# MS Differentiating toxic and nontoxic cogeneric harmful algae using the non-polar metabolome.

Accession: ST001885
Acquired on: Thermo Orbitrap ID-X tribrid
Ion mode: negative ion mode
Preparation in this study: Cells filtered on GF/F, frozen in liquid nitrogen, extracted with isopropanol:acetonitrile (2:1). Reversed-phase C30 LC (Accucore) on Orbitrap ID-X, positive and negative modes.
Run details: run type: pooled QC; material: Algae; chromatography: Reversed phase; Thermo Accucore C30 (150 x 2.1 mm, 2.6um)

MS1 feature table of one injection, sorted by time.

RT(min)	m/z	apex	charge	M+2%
2.25	567.299	1.7e5	-	-
2.25	625.341	1.7e5	-	-
2.25	503.352	1.7e5	-	-
2.25	426.367	1.4e5	-	-
2.25	817.430	1.4e5	-	-
2.25	869.471	1.3e5	-	-
2.26	882.574	7.9e5	1	-
2.26	699.195	3.6e5	-	-
2.26	277.218	2.8e5	-	-
2.26	926.600	2.6e5	1	-
2.26	974.585	2.1e5	1	-
2.26	797.473	1.6e5	-	-
2.26	355.019	1.3e5	-	-
2.27	720.490	7.0e5	1	-
2.27	544.296	5.0e5	-	-
2.27	420.289	3.3e5	-	-
2.27	641.406	1.9e5	-	-
2.27	800.532	1.8e5	-	-
2.27	725.485	1.7e5	-	-
2.27	478.391	1.6e5	-	-
2.27	685.398	1.6e5	-	-
2.27	627.357	1.4e5	-	-
2.27	556.429	1.3e5	-	-
2.28	758.422	7.7e5	2	-
2.28	667.409	5.4e5	2	-
2.28	629.322	4.3e5	-	-
2.28	1033.538	3.7e5	1	-
2.28	384.312	3.2e5	-	-
2.28	723.417	2.8e5	-	-
2.28	1335.827	2.3e5	1	-
2.28	911.441	2.1e5	-	-
2.28	498.306	2.0e5	-	-
2.28	763.440	1.9e5	-	-
2.28	480.378	1.4e5	-	-
2.29	817.530	2.6e5	-	-
2.29	913.457	2.6e5	-	-
2.29	299.099	2.1e5	-	-
2.29	563.431	1.9e5	-	-
2.29	422.286	1.8e5	-	-
2.29	285.244	1.8e5	-	-
2.29	291.008	1.4e5	-	-
2.30	816.527	2.9e5	-	-
2.30	471.333	2.9e5	-	-
2.30	679.479	2.6e5	-	-
2.30	409.263	2.5e5	-	-
2.30	765.552	1.7e5	-	-
2.30	837.438	1.5e5	-	-
2.30	755.382	1.4e5	-	-
2.30	501.336	1.3e5	-	-
2.30	741.354	8.0e5	-	-
2.30	989.549	5.1e5	1	-
2.30	449.364	4.3e5	-	-
2.30	343.285	3.9e5	-	-
2.30	835.441	3.7e5	-	-
2.30	907.510	3.1e5	1	-
2.30	761.461	3.1e5	-	-
2.30	729.491	2.9e5	-	-
2.30	1025.489	2.8e5	-	-
2.30	449.312	2.8e5	-	-
2.30	542.416	2.5e5	-	-
2.30	379.234	2.3e5	-	-
2.30	450.367	2.3e5	-	-
2.30	751.443	2.2e5	1	-
2.30	596.380	2.1e5	-	-
2.30	524.360	1.8e5	-	-
2.30	605.442	1.5e5	-	-
2.30	779.438	1.5e5	-	-
2.30	735.542	1.5e5	-	-
2.30	897.444	1.3e5	-	-
2.31	807.452	7.5e5	-	-
2.31	447.297	5.6e5	-	-
2.31	643.421	3.7e5	-	-
2.31	655.338	3.6e5	-	-
2.31	799.465	3.1e5	-	-
2.31	656.333	2.2e5	-	-
2.31	1722.004	2.1e5	1	-
2.31	1665.959	2.1e5	-	-
2.31	835.488	2.0e5	-	-
2.31	1025.526	1.9e5	-	-
2.31	1103.542	1.8e5	-	-
2.31	640.451	1.6e5	-	-
2.32	962.932	8.5e5	1	-
2.32	365.248	7.0e5	-	-
2.32	591.357	5.1e5	-	-
2.32	1454.923	4.0e5	1	-
2.32	231.932	3.9e5	-	-
2.32	877.499	3.2e5	1	-
2.32	861.420	3.1e5	-	-
2.32	437.258	2.7e5	-	-
2.32	757.436	2.2e5	-	-
2.32	948.585	1.9e5	-	-
2.32	655.388	1.7e5	-	-
2.32	755.532	1.6e5	-	-
2.32	874.506	1.5e5	-	-
2.32	428.159	1.5e5	-	-
2.32	630.383	1.3e5	-	-
2.33	866.482	2.9e5	-	-
2.33	172.830	2.7e5	-	-
2.33	887.483	2.5e5	1	-
2.33	781.436	1.9e5	-	-
2.33	767.462	1.8e5	-	-
2.33	927.494	1.7e5	-	-
2.34	715.404	5.5e5	2	-
2.34	170.833	5.3e5	-	-
2.34	168.836	4.0e5	-	-
2.34	411.359	2.5e5	-	-
2.34	753.459	2.2e5	-	-
2.34	777.446	2.0e5	-	-
2.34	1026.492	1.8e5	-	-
2.34	172.832	1.7e5	-	-
2.35	539.306	1.9e5	-	-
2.36	1038.569	6.1e5	-	-
2.36	895.544	4.4e5	-	-
2.36	954.632	3.6e5	1	-
2.36	940.579	3.3e5	1	-
2.36	1002.617	2.8e5	1	-
2.36	769.454	1.8e5	-	-
2.36	862.424	1.6e5	-	-
2.36	725.429	1.6e5	-	-
2.37	890.564	4.3e5	1	-
2.37	916.561	3.6e5	-	-
2.37	567.390	1.6e5	-	-
2.37	849.557	1.5e5	-	-
2.38	349.241	7.7e5	-	-
2.38	377.268	5.1e5	-	-
2.38	669.495	3.1e5	-	-
2.38	607.385	2.5e5	-	-
2.38	1053.520	2.0e5	-	-
2.39	894.541	8.7e5	-	-
2.39	583.457	8.5e5	1	-
2.39	807.451	8.5e5	1	-
2.39	527.433	6.2e5	1	-
2.39	429.286	5.5e5	-	-
2.39	443.302	5.0e5	-	-
2.39	421.275	4.6e5	-	-
2.39	463.380	4.5e5	-	-
2.39	687.393	4.4e5	-	-
2.39	989.512	4.4e5	-	-
2.39	597.473	4.2e5	-	-
2.39	497.349	4.0e5	-	-
2.39	765.446	3.8e5	-	-
2.39	593.442	3.6e5	-	-
2.39	596.461	3.6e5	-	-
2.39	701.427	2.9e5	-	-
2.39	570.445	2.3e5	-	-
2.39	669.377	2.1e5	-	-
2.39	905.494	1.8e5	-	-
2.39	635.452	1.7e5	-	-
2.40	455.302	7.4e5	-	-
2.40	537.417	7.2e5	1	-
2.40	939.536	7.1e5	1	-
2.40	469.354	7.0e5	-	-
2.40	921.525	6.7e5	1	-
2.40	444.333	6.1e5	-	-
2.40	757.420	6.0e5	-	-
2.40	623.452	5.4e5	-	-
2.40	483.370	5.4e5	1	-
2.40	849.501	5.0e5	-	-
2.40	607.458	4.9e5	1	-
2.40	327.290	4.7e5	-	-
2.40	481.354	4.4e5	-	-
2.40	457.333	4.2e5	-	-
2.40	826.446	4.2e5	-	-
2.40	425.327	4.2e5	-	-
2.40	527.396	4.1e5	-	-
2.40	892.580	4.0e5	-	-
2.40	512.405	4.0e5	-	-
2.40	709.526	3.8e5	-	-
2.40	555.426	3.6e5	-	-
2.40	285.244	3.5e5	-	-
2.40	781.428	3.5e5	-	-
2.40	383.353	3.4e5	-	-
2.40	649.505	3.3e5	-	-
2.40	325.184	3.2e5	-	-
2.40	641.463	3.1e5	-	-
2.40	697.489	3.1e5	-	-
2.40	498.389	2.9e5	-	-
2.40	441.395	2.8e5	-	-
2.40	847.487	2.7e5	-	-
2.40	524.360	2.2e5	-	-
2.40	809.579	2.1e5	-	-
2.40	511.365	2.0e5	-	-
2.40	725.557	1.8e5	-	-
2.41	455.411	8.3e5	-	-
2.41	493.391	7.9e5	1	-
2.41	889.499	7.8e5	1	-
2.41	876.585	7.7e5	1	-
2.41	353.306	7.6e5	-	-
2.41	297.244	7.5e5	-	-
2.41	566.328	7.3e5	-	-
2.41	507.406	7.0e5	1	-
2.41	467.411	6.7e5	-	-
2.41	521.422	6.6e5	1	-
2.41	707.420	6.5e5	1	-
2.41	611.452	6.0e5	1	-
2.41	513.417	5.9e5	1	-
2.41	653.500	5.5e5	1	-
2.41	809.506	5.1e5	-	-
2.41	653.463	5.0e5	-	-
2.41	787.477	4.9e5	-	-
2.41	579.426	4.8e5	1	-
2.41	681.495	4.8e5	1	-
2.41	621.473	4.7e5	1	-
2.41	695.510	4.5e5	1	-
2.41	805.488	4.2e5	-	-
2.41	635.489	4.1e5	-	-
2.41	355.321	4.0e5	-	-
2.41	481.300	4.0e5	-	-
2.41	651.484	3.9e5	-	-
2.41	585.364	3.4e5	-	-
2.41	883.510	3.4e5	-	-
2.41	594.482	3.4e5	-	-
2.41	709.435	3.3e5	-	-
2.41	881.450	3.2e5	-	-
2.41	255.233	3.2e5	-	-
2.41	627.484	3.1e5	-	-
2.41	549.417	3.1e5	-	-
2.41	856.580	2.9e5	-	-
2.41	711.542	2.9e5	-	-
2.41	663.484	2.9e5	-	-
2.41	909.526	2.9e5	-	-
2.41	524.405	2.8e5	-	-
2.41	643.338	2.8e5	-	-
2.41	577.447	2.6e5	-	-
2.41	599.452	2.6e5	-	-
2.41	605.478	2.5e5	-	-
2.41	413.364	2.4e5	-	-
2.41	709.489	2.4e5	-	-
2.41	951.493	2.4e5	-	-
2.41	737.521	2.3e5	-	-
2.41	598.440	2.3e5	-	-
2.41	779.462	2.3e5	-	-
2.41	401.291	2.2e5	-	-
2.41	721.526	2.2e5	-	-
2.41	482.430	2.1e5	-	-
2.41	853.543	2.0e5	-	-
2.41	597.413	1.9e5	-	-
2.41	621.437	1.8e5	-	-
2.41	826.532	1.7e5	-	-
2.42	623.489	8.7e5	1	-
2.42	595.457	8.0e5	-	-
2.42	441.359	7.8e5	1	-
2.42	637.468	6.6e5	1	-
2.42	569.442	6.5e5	-	-
2.42	579.463	6.4e5	1	-
2.42	397.369	6.0e5	-	-
2.42	787.427	5.7e5	-	-
2.42	784.427	5.2e5	-	-
2.42	611.489	5.2e5	1	-
2.42	665.500	4.8e5	1	-
2.42	525.454	4.4e5	-	-
2.42	785.426	4.4e5	1	-
2.42	555.462	4.3e5	1	-
2.42	399.312	3.9e5	-	-
2.42	637.505	3.8e5	-	-
2.42	173.435	3.7e5	-	-
2.42	683.510	3.5e5	-	-
2.42	549.454	3.5e5	-	-
2.42	739.537	3.4e5	-	-
2.42	156.981	3.4e5	-	-
2.42	698.467	3.4e5	-	-
2.42	751.537	3.1e5	-	-
2.42	639.520	3.1e5	-	-
2.42	499.365	3.1e5	-	-
2.42	737.557	3.1e5	-	-
2.42	529.368	3.0e5	-	-
2.42	427.201	3.0e5	-	-
2.42	563.431	3.0e5	-	-
2.42	618.377	2.9e5	-	-
2.42	697.526	2.8e5	-	-
2.42	677.500	2.8e5	-	-
2.42	711.505	2.8e5	-	-
2.42	495.443	2.8e5	-	-
2.42	863.436	2.8e5	-	-
2.42	663.520	2.7e5	-	-
2.42	725.521	2.7e5	-	-
2.42	653.536	2.7e5	-	-
2.42	749.461	2.6e5	-	-
2.42	438.367	2.3e5	-	-
2.42	795.563	2.2e5	-	-
2.42	767.568	2.2e5	-	-
2.42	493.427	2.0e5	-	-
2.42	723.505	2.0e5	-	-
2.42	553.483	1.9e5	-	-
2.42	449.328	1.8e5	-	-
2.42	885.570	1.6e5	-	-
2.42	590.369	7.2e5	-	-
2.42	685.435	7.2e5	1	-
2.42	899.585	6.8e5	1	-
2.42	625.468	6.8e5	1	-
2.42	639.484	6.2e5	1	-
2.42	541.449	5.8e5	-	-
2.42	625.504	5.4e5	1	-
2.42	714.462	4.9e5	1	-
2.42	918.526	4.7e5	1	-
2.42	679.515	4.6e5	-	-
2.42	681.531	4.3e5	1	-
2.42	173.436	3.7e5	-	-
2.42	753.552	3.4e5	-	-
2.42	723.542	3.3e5	-	-
2.42	530.353	3.0e5	-	-
2.42	707.546	2.6e5	-	-
2.42	397.296	2.6e5	-	-
2.42	821.485	2.5e5	-	-
2.42	641.500	2.5e5	-	-
2.42	781.547	2.4e5	-	-
2.42	609.400	2.4e5	-	-
2.42	767.441	2.4e5	-	-
2.42	451.343	2.2e5	-	-
2.42	512.441	2.1e5	-	-
2.42	751.573	2.1e5	-	-
2.43	692.552	6.9e5	-	-
2.43	391.262	6.9e5	-	-
2.43	593.478	6.4e5	-	-
2.43	1017.543	5.7e5	1	-
2.43	897.566	5.3e5	1	-
2.43	430.195	4.5e5	-	-
2.43	883.590	4.1e5	1	-
2.43	817.487	3.2e5	-	-
2.43	671.372	3.2e5	-	-
2.43	1008.606	3.2e5	1	-
2.43	843.427	3.0e5	-	-
2.43	591.463	2.7e5	-	-
2.43	655.479	2.7e5	-	-
2.43	793.584	2.5e5	-	-
2.43	721.562	2.5e5	-	-
2.43	707.510	2.3e5	-	-
2.43	735.542	2.2e5	-	-
2.43	781.584	2.0e5	-	-
2.43	683.547	2.0e5	-	-
2.44	159.975	6.8e5	-	-
2.44	867.559	6.4e5	1	-
2.44	501.315	5.6e5	-	-
2.44	908.575	4.3e5	1	-
2.44	165.041	3.9e5	-	-
2.44	239.060	3.6e5	-	-
2.44	665.406	3.1e5	1	-
2.44	314.078	3.0e5	-	-
2.44	719.564	2.5e5	-	-
2.44	618.364	2.5e5	-	-
2.44	315.075	2.4e5	-	-
2.44	545.363	2.4e5	-	-
2.44	598.477	2.0e5	-	-
2.45	455.211	4.5e5	-	-
2.45	438.267	3.3e5	-	-
2.45	1727.029	2.2e5	-	-
2.45	891.567	1.6e5	-	-
2.45	835.532	1.6e5	-	-
2.45	545.399	1.5e5	-	-
2.45	889.452	1.3e5	-	-
2.46	1073.544	6.7e5	1	-
2.46	558.310	2.9e5	-	-
2.46	576.354	2.1e5	-	-
2.47	299.259	6.6e5	1	-
2.47	825.443	4.6e5	-	-
2.47	441.203	3.9e5	-	-
2.47	465.302	3.1e5	-	-
2.47	953.047	3.0e5	1	-
2.47	703.443	3.0e5	-	-
2.47	669.375	1.8e5	-	-
2.48	929.359	3.5e5	1	-
2.48	755.471	2.5e5	-	-
2.48	877.499	2.2e5	1	-
2.48	970.627	2.2e5	-	-
2.48	905.579	2.1e5	1	-
2.48	903.526	2.1e5	1	-
2.48	1365.976	2.0e5	-	-
2.48	405.268	2.0e5	-	-
2.48	1860.092	1.7e5	-	-
2.48	910.569	1.6e5	-	-
2.48	613.411	1.4e5	-	-
2.48	355.019	1.4e5	-	-
2.49	841.580	7.0e5	1	-
2.49	842.422	5.4e5	-	-
2.49	899.517	3.1e5	1	-
2.49	857.575	1.3e5	-	-
2.49	391.001	1.3e5	-	-
2.50	808.477	6.9e5	1	26
2.50	930.574	2.8e5	1	-
2.50	485.349	2.5e5	-	-
2.50	830.543	2.3e5	1	-
2.50	929.542	1.5e5	2	-
2.50	487.020	1.3e5	-	-
2.51	313.275	7.7e5	1	-
2.51	581.478	6.6e5	1	-
2.51	1062.925	6.1e5	1	-
2.51	657.375	6.0e5	1	-
2.51	659.391	5.6e5	1	-
2.51	325.275	4.3e5	1	-
2.51	631.396	3.8e5	1	-
2.51	424.351	3.0e5	-	-
2.51	564.354	2.7e5	1	-
2.51	742.444	2.5e5	-	-
2.51	513.381	2.5e5	-	-
2.51	409.369	2.2e5	-	-
2.51	913.601	1.9e5	-	-
2.51	779.604	1.3e5	-	-
2.52	403.264	4.8e5	-	-
2.52	641.380	3.2e5	1	-
2.52	667.421	2.9e5	-	-
